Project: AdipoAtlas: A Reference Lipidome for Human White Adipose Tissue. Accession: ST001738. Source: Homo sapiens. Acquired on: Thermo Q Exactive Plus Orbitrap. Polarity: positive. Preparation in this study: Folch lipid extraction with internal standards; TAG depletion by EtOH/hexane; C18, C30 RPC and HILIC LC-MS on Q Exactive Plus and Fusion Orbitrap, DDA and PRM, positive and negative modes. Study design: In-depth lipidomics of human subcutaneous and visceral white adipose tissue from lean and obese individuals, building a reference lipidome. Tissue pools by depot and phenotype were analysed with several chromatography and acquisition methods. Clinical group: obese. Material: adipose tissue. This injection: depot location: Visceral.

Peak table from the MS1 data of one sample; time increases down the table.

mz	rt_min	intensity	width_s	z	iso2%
485.360	7.33	9.0e5	10	1	-
334.295	7.33	6.6e5	8	1	-
481.314	7.33	5.0e5	9	1	-
317.269	7.34	1.0e6	8	1	-
393.240	7.34	6.3e5	9	1	-
482.360	7.34	6.4e5	19	1	-
270.279	7.35	1.3e6	9	1	-
400.306	7.36	8.1e5	9	1	-
675.466	7.40	1.3e6	9	-	-
679.418	7.41	4.0e6	9	-	-
466.425	7.41	7.2e5	9	-	-
695.392	7.42	3.0e6	9	1	8
674.462	7.42	3.0e6	9	-	-
214.095	7.42	6.5e5	7	-	-
146.980	7.43	4.4e6	18	-	-
121.966	7.44	7.0e5	397	-	-
141.000	7.45	3.2e6	11	-	-
680.421	7.45	1.6e6	9	-	-
273.221	7.45	5.0e5	11	1	-
588.374	7.46	7.1e5	7	2	-
214.084	7.48	8.1e5	8	-	-
214.095	7.50	8.8e5	18	-	-
214.084	7.51	8.9e5	5	-	-
300.290	7.54	3.0e6	10	-	-
322.272	7.54	9.4e5	9	1	-
289.274	7.54	5.7e5	10	-	-
100.076	7.55	5.6e6	8	-	-
220.935	7.57	9.9e5	186	-	-
301.293	7.57	6.1e5	9	1	-
214.084	7.59	7.4e5	11	-	-
216.923	7.60	5.7e5	113	-	-
269.226	7.61	1.8e6	9	-	-
226.951	7.63	1.7e6	81	-	-
288.922	7.64	1.4e6	287	-	-
100.076	7.66	5.6e6	3	-	-
100.076	7.68	5.5e6	2	-	-
141.000	7.68	3.1e6	13	-	-
223.096	7.69	5.7e5	98	-	-
159.011	7.71	7.9e5	19	-	-
141.000	7.72	3.3e6	9	-	-
214.095	7.76	8.1e5	12	-	-
158.964	7.78	4.7e5	72	-	-
214.084	7.79	9.8e5	12	-	-
159.030	7.79	6.2e5	144	-	-
100.076	7.84	5.5e6	4	-	-
214.084	7.85	9.0e5	15	-	-
223.096	7.86	5.7e5	9	-	-
326.305	7.90	1.3e6	10	1	-
103.956	7.91	1.4e6	27	-	-
382.293	7.91	7.1e5	10	-	-
100.076	7.92	5.6e6	3	-	-
360.311	7.92	7.3e5	10	1	-
376.318	7.92	4.9e5	19	1	-
223.096	8.00	6.5e5	9	-	-
141.000	8.01	3.4e6	5	-	-
716.473	8.05	2.5e6	8	1	11
114.092	8.05	1.3e6	40	-	-
354.336	8.05	8.2e5	18	1	-
146.980	8.06	4.5e6	27	-	-
721.428	8.06	1.5e6	8	1	-
103.956	8.06	1.4e6	8	-	-
177.055	8.06	1.2e6	340	-	-
159.011	8.06	8.0e5	12	-	-
361.166	8.06	5.8e5	11	1	-
141.000	8.07	3.3e6	11	-	-
214.084	8.07	1.1e6	10	-	-
737.402	8.08	1.0e6	10	-	-
428.373	8.08	7.6e5	12	1	-
430.389	8.09	7.7e5	10	1	-
518.361	8.09	5.3e5	10	2	-
524.371	8.11	1.6e6	15	-	-
496.348	8.12	5.1e5	10	2	-
262.166	8.14	6.3e5	9	1	10
159.011	8.15	8.2e5	6	-	-
223.096	8.15	6.1e5	12	-	-
226.951	8.16	1.4e6	10	-	-
214.084	8.16	1.0e6	7	-	-
100.076	8.17	5.7e6	5	-	-
354.300	8.19	2.8e6	9	1	3
400.378	8.19	7.0e5	10	-	-
474.335	8.20	4.9e5	10	2	-
504.441	8.21	3.7e6	10	1	6
394.293	8.21	3.1e6	9	1	3
283.282	8.24	2.8e6	10	1	-
310.274	8.24	4.9e5	9	1	-
214.085	8.27	9.2e5	10	-	-
349.211	8.28	8.9e5	9	-	-
214.095	8.29	1.0e6	35	-	-
223.096	8.30	5.4e5	9	-	-
146.980	8.31	4.4e6	3	-	-
149.023	8.31	1.3e6	7	-	-
159.011	8.32	8.2e5	15	-	-
583.415	8.34	9.7e5	8	1	9
214.084	8.37	1.0e6	10	-	-
452.394	8.37	6.3e5	10	1	-
103.956	8.39	1.4e6	30	-	-
395.277	8.40	9.1e5	11	-	-
100.076	8.42	5.5e6	2	-	-
226.951	8.42	1.7e6	15	-	-
146.980	8.45	4.4e6	10	-	-
408.368	8.45	9.9e5	9	1	-
158.964	8.45	4.9e5	44	-	-
100.076	8.46	5.4e6	3	-	-
177.055	8.48	1.2e6	20	-	-
146.980	8.51	4.1e6	2	-	-
223.096	8.53	6.2e5	13	-	-
387.182	8.55	9.2e5	13	1	-
364.342	8.55	1.1e6	10	1	-
379.282	8.55	6.5e5	7	-	-
141.000	8.56	3.5e6	23	-	-
214.095	8.56	9.9e5	20	-	-
159.011	8.56	9.2e5	15	-	-
325.211	8.57	1.4e6	8	1	-
393.199	8.57	1.3e6	11	1	-
547.356	8.57	6.1e5	10	1	-
101.080	8.57	5.8e5	278	-	-
347.315	8.57	5.2e5	9	1	-
546.353	8.60	2.3e6	10	-	-
141.000	8.61	3.3e6	4	-	-
149.023	8.61	1.4e6	44	-	-
421.253	8.61	5.2e5	7	1	-
331.284	8.61	5.0e5	9	1	-
177.055	8.64	1.2e6	21	-	-
282.279	8.68	1.5e6	11	1	-
320.316	8.68	1.2e6	9	1	-
303.289	8.68	1.6e6	9	1	-
506.457	8.70	2.7e6	10	1	7
141.000	8.72	3.1e6	4	-	-
758.483	8.72	9.1e5	9	1	-
159.030	8.72	7.5e5	78	-	-
104.107	8.73	1.8e6	25	-	-
141.000	8.74	3.3e6	15	-	-
103.956	8.74	1.3e6	12	-	-
214.084	8.74	1.1e6	17	-	-
223.096	8.74	6.7e5	8	-	-
363.253	8.74	5.9e5	22	1	-
386.326	8.75	2.4e6	10	1	3
100.076	8.76	5.7e6	2	-	-
159.011	8.76	8.3e5	5	-	-
114.092	8.77	1.1e6	59	-	-
146.980	8.78	4.6e6	18	-	-
214.095	8.80	8.4e5	20	-	-
408.308	8.81	8.5e5	10	1	-
228.196	8.82	1.7e6	9	1	-
103.956	8.83	1.3e6	6	-	-
214.085	8.83	1.0e6	19	-	-
357.300	8.85	1.8e6	7	1	-
395.256	8.85	1.7e6	10	-	-
374.326	8.85	1.5e6	7	1	-
159.011	8.85	8.4e5	5	-	-
339.289	8.85	5.1e5	7	-	-
223.096	8.88	5.6e5	3	-	-
159.011	8.91	8.7e5	4	-	-
223.096	8.95	6.4e5	4	-	-
118.065	8.99	2.2e6	97	-	-
214.085	8.99	9.0e5	2	-	-
538.431	9.00	5.0e5	9	-	-
146.980	9.02	4.8e6	13	-	-
177.055	9.02	1.2e6	7	-	-
540.426	9.02	8.5e5	10	1	6
226.951	9.03	1.9e6	37	-	-
223.096	9.03	6.7e5	9	-	-
159.011	9.04	9.1e5	9	-	-
141.000	9.06	3.1e6	7	-	-
103.956	9.06	1.4e6	21	-	-
214.084	9.06	8.9e5	10	-	-
105.954	9.06	6.5e5	94	-	-
160.023	9.06	4.7e5	21	-	-
146.980	9.06	4.6e6	12	-	-
494.405	9.08	7.3e5	9	1	-
219.174	9.08	6.3e5	16	-	-
452.371	9.10	5.0e5	9	1	-
214.084	9.12	1.1e6	5	-	-
118.065	9.12	2.1e6	22	-	-
341.269	9.17	3.9e6	9	-	-
214.084	9.17	9.1e5	9	-	-
379.224	9.19	7.2e5	8	1	-
229.143	9.19	1.1e6	9	-	-
363.250	9.20	3.1e6	8	1	-
117.018	9.20	1.2e6	9	1	-
342.272	9.20	9.0e5	9	-	-
450.379	9.21	9.3e5	9	-	-
141.000	9.23	3.5e6	9	-	-
103.956	9.25	1.3e6	4	-	-
149.023	9.25	1.3e6	3	-	-
159.011	9.25	9.7e5	2	-	-
114.092	9.25	1.0e6	4	-	-
468.441	9.26	8.2e5	10	1	15
149.023	9.29	1.4e6	4	-	-
364.357	9.30	1.1e6	10	-	-
334.310	9.31	1.4e6	11	-	-
357.300	9.31	4.8e5	10	1	-
420.324	9.32	4.2e6	12	1	4
785.710	9.32	3.4e6	7	1	14
165.091	9.32	2.2e6	3	-	-
266.284	9.32	1.5e6	9	1	-
103.956	9.32	1.4e6	4	-	-
105.954	9.32	5.9e5	6	-	-
213.185	9.33	8.2e5	9	-	-
245.194	9.33	5.4e5	9	-	-
